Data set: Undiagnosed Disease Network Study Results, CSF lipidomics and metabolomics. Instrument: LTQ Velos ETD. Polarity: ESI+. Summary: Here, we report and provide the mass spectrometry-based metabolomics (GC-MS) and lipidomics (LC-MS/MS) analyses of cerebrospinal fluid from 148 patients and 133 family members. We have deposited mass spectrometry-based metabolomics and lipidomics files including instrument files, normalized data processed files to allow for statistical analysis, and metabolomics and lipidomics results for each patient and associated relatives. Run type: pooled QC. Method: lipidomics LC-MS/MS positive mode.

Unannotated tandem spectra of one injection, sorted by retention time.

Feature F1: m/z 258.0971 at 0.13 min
98.953	90
123.114	7
128.147	3
129.135	4
131.085	7
139.084	4
154.959	7
159.991	4
184.160	3
186.128	7
198.141	21
213.193	3
216.226	10
217.127	13
226.020	8
228.103	3
230.034	20
234.927	5
239.186	12
240.074	32
241.237	100
248.719	10

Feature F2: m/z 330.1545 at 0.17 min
99.034	4
125.037	4
145.019	5
153.125	3
165.117	5
186.045	49
187.176	3
207.060	100
251.023	4
253.158	12
253.819	4
258.159	9
269.964	9
270.814	16
272.150	18
284.280	8
289.239	5
303.194	6
307.019	4
312.109	13
313.178	37

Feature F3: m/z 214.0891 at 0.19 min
98.134	9
146.159	8
154.999	10
158.072	15
167.109	8
168.173	13
168.979	17
172.183	5
179.017	19
186.169	4
196.102	41
197.224	100

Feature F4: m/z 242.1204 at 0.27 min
74.106	8
113.049	7
123.037	6
149.110	12
156.888	4
168.210	12
181.224	10
182.038	13
183.188	27
195.194	7
196.143	25
205.173	8
206.251	10
213.123	3
224.198	100
225.083	39

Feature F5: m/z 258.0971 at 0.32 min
85.095	5
99.032	100
109.096	7
111.020	7
113.134	13
125.027	5
128.071	6
144.007	10
168.109	11
170.105	5
179.052	5
186.033	20
196.241	9
200.174	6
202.214	11
217.113	16
229.228	16
234.971	46
240.208	29
241.285	97

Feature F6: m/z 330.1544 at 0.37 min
145.094	8
151.100	5
165.105	8
180.831	5
186.033	29
187.124	4
188.069	5
207.162	100
238.137	3
244.157	4
245.114	4
253.149	8
258.200	5
267.230	7
270.306	5
271.130	4
272.232	5
284.343	6
294.986	5
312.210	16
313.153	33

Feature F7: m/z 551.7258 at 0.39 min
188.952	26
221.109	27
239.144	38
283.122	31
286.923	28
295.122	44
327.207	33
329.174	34
338.179	31
343.198	37
403.116	37
421.236	25
427.744	35
431.281	31
436.410	25
467.044	40
470.118	31
477.059	46
491.889	75
493.017	23
493.790	24
495.166	71
496.481	41
509.299	28
533.120	92
534.016	100
535.090	26
546.186	54

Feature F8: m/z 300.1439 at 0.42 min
93.126	8
124.981	3
148.078	7
154.990	4
181.057	4
188.113	6
196.116	6
202.010	4
236.841	5
240.198	10
241.267	5
242.020	18
256.185	3
257.309	12
259.118	5
268.226	4
272.063	12
282.286	100
283.293	99
290.874	4

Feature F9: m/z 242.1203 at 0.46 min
97.971	9
106.047	26
115.005	9
135.131	9
136.182	6
150.121	29
154.037	25
157.171	5
168.022	23
177.172	4
179.015	7
182.071	41
192.132	10
201.005	7
207.171	6
210.113	5
213.072	4
213.917	3
224.185	100
225.127	34

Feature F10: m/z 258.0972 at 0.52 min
98.962	100
111.053	6
135.025	12
158.136	8
178.907	5
197.242	6
198.158	11
200.246	9
214.009	5
216.791	46
240.095	39
241.143	89
252.728	12
258.095	76

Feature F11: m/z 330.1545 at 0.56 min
73.064	8
109.047	3
142.961	3
145.174	12
164.081	3
164.983	12
169.144	5
186.073	24
187.175	3
207.118	100
210.062	4
244.973	8
253.122	5
255.236	5
258.076	9
267.099	5
270.114	8
271.153	4
271.979	24
284.302	9
286.034	5
288.875	6
307.708	4
312.208	19
313.124	38

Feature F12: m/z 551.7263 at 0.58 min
211.009	12
239.151	8
253.083	8
281.049	15
327.281	12
329.141	12
337.231	9
371.196	8
403.184	13
421.272	9
439.097	14
445.159	8
453.750	100
480.170	28
486.196	14
489.120	13
491.504	26
492.368	8
493.075	15
495.247	20
515.307	8
516.256	7
519.380	9
533.262	42
534.379	31
535.055	11
536.821	11
548.314	7

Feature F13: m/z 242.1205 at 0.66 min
95.113	12
98.072	5
99.037	20
109.935	12
111.074	3
123.079	5
124.110	7
134.918	9
142.078	4
166.128	6
169.105	32
170.051	12
181.072	5
182.162	24
182.835	8
197.179	3
198.083	12
200.225	21
200.914	14
214.056	3
214.943	10
224.039	100
225.125	61
225.759	11

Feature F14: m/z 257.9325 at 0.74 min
99.013	36
103.141	9
123.008	4
128.041	5
131.174	6
153.096	5
156.028	10
167.957	20
171.117	14
172.113	16
183.092	4
191.202	4
198.039	8
212.061	9
214.051	15
217.193	13
221.015	4
223.075	17
240.243	40
241.197	100
242.244	13

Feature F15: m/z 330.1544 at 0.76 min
123.006	4
145.054	7
149.043	3
185.976	31
187.134	7
188.168	3
200.828	3
207.017	100
213.123	4
239.145	7
245.002	8
258.090	15
268.243	14
269.326	3
271.091	6
272.062	17
277.139	4
288.852	3
300.126	4
312.151	16
313.129	29

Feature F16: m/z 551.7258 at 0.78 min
181.040	9
211.101	17
307.266	12
323.260	15
327.189	34
343.376	20
391.695	11
399.006	11
404.284	19
442.278	14
453.031	10
453.777	100
461.121	9
463.377	10
466.828	11
471.555	11
480.308	10
484.131	22
492.044	21
493.227	14
495.229	12
503.177	9
515.162	12
515.886	9
517.047	11
533.096	47
534.224	72
535.080	10

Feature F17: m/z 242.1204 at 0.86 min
86.113	3
116.896	15
124.085	7
130.104	10
138.973	10
143.026	3
149.186	7
152.181	4
163.032	6
165.025	5
172.185	16
178.198	10
182.132	63
183.116	20
184.089	9
185.158	10
189.131	4
197.066	4
198.203	6
200.193	9
200.945	25
207.237	11
214.105	6
223.001	8
224.146	100
225.085	8

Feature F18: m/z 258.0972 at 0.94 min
86.017	3
95.085	4
98.936	42
111.089	4
130.155	3
138.161	3
141.110	4
153.061	4
163.198	3
182.176	12
186.209	8
199.010	4
212.135	13
213.145	5
216.916	4
230.194	13
234.946	4
238.876	11
240.202	32
241.174	100

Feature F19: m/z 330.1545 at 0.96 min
145.044	13
169.047	5
186.087	57
186.980	8
207.078	100
213.105	8
230.218	4
252.995	4
258.094	6
267.141	6
268.304	3
269.117	3
270.251	11
271.246	13
272.190	18
284.332	7
289.181	4
295.207	9
312.139	17
313.152	27

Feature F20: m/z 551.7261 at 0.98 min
211.182	24
235.281	18
239.041	70
285.087	19
327.182	16
329.230	18
349.252	17
380.198	14
391.987	23
424.360	14
431.268	43
432.160	29
448.170	14
452.294	16
453.717	100
466.825	17
477.418	17
491.140	27
491.829	36
492.789	45
494.309	15
495.395	30
499.311	17
507.358	38
530.292	16
533.288	90
534.329	33
535.169	21

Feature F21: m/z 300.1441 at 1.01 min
93.104	6
143.068	3
168.157	6
181.021	4
203.171	7
225.135	9
227.267	9
238.241	6
241.039	15
244.143	3
254.199	4
258.261	5
263.331	3
264.207	8
265.173	13
266.143	7
282.326	43
283.210	100

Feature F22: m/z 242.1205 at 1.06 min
88.104	5
108.933	4
112.074	10
113.110	9
123.034	3
139.144	18
140.165	18
146.076	6
152.914	12
156.121	5
168.839	5
182.157	41
183.166	19
185.150	10
188.949	4
196.158	19
197.194	5
200.180	6
200.785	4
205.197	3
206.178	3
210.160	6
212.073	5
214.011	19
224.095	100
225.033	79

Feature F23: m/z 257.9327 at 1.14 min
82.096	6
88.108	13
97.995	17
98.975	60
115.025	10
121.103	12
126.140	15
128.932	9
138.855	4
144.149	5
153.006	5
172.821	6
175.177	28
185.942	7
197.977	10
199.127	4
201.131	10
205.148	4
215.178	30
216.776	9
222.179	5
223.182	10
224.193	8
229.094	8
239.260	42
240.165	100
241.156	99
241.759	7

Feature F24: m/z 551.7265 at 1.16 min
138.127	9
239.301	33
271.168	8
283.233	8
307.259	8
312.238	8
327.306	27
403.341	10
406.197	9
422.271	14
431.169	14
453.107	15
453.783	100
463.544	12
467.332	11
471.836	10
477.351	7
480.137	8
489.169	9
491.518	22
492.526	20
493.490	11
494.199	13
495.303	29
533.305	33
534.348	29
540.951	8
542.957	11

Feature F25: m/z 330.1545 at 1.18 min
123.038	3
145.012	10
169.145	6
181.234	3
186.095	31
188.149	3
207.048	100
228.288	3
245.048	6
253.067	4
254.054	9
256.133	6
259.140	3
267.022	13
268.161	5
270.304	8
272.192	10
295.044	5
312.134	13
313.084	23

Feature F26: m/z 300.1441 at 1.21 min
99.045	12
107.056	4
123.046	3
130.028	5
143.188	3
159.108	3
164.938	10
165.938	3
168.077	11
170.192	4
180.186	9
199.935	8
217.807	6
225.938	6
237.206	5
239.042	9
239.915	5
241.284	22
254.145	18
258.054	6
264.138	6
265.290	7
272.157	18
281.191	8
283.235	100

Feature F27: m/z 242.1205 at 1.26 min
97.016	7
100.110	4
114.082	4
123.002	3
124.951	5
142.020	11
156.981	5
164.033	8
170.113	4
182.057	20
182.988	7
184.070	20
185.113	7
185.989	15
196.102	12
201.080	11
206.124	10
214.052	3
222.949	9
224.143	100
225.112	26

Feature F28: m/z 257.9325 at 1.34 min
98.998	27
114.933	4
117.055	5
122.949	9
135.067	8
151.087	3
156.048	7
157.900	6
181.036	3
197.980	4
201.221	6
211.146	8
216.174	15
217.044	5
226.168	10
229.128	4
230.191	7
239.212	29
240.049	47
241.085	100

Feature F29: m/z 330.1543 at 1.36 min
73.071	4
124.118	9
145.090	9
146.127	3
169.168	4
186.029	23
207.011	100
252.969	6
256.206	5
267.002	4
270.125	7
283.910	5
285.157	4
287.185	7
288.896	4
311.280	3
312.289	18
313.145	27
314.124	3

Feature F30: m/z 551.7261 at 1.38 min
123.019	22
179.063	20
193.959	15
255.313	17
275.124	12
281.185	13
283.264	12
327.156	23
339.237	11
373.943	12
383.656	16
409.204	26
431.240	18
453.871	100
471.859	21
488.978	26
491.460	25
495.347	17
497.245	13
507.480	15
510.596	18
515.695	16
517.548	15
532.604	23
533.486	71
534.368	64
540.679	21
543.944	16
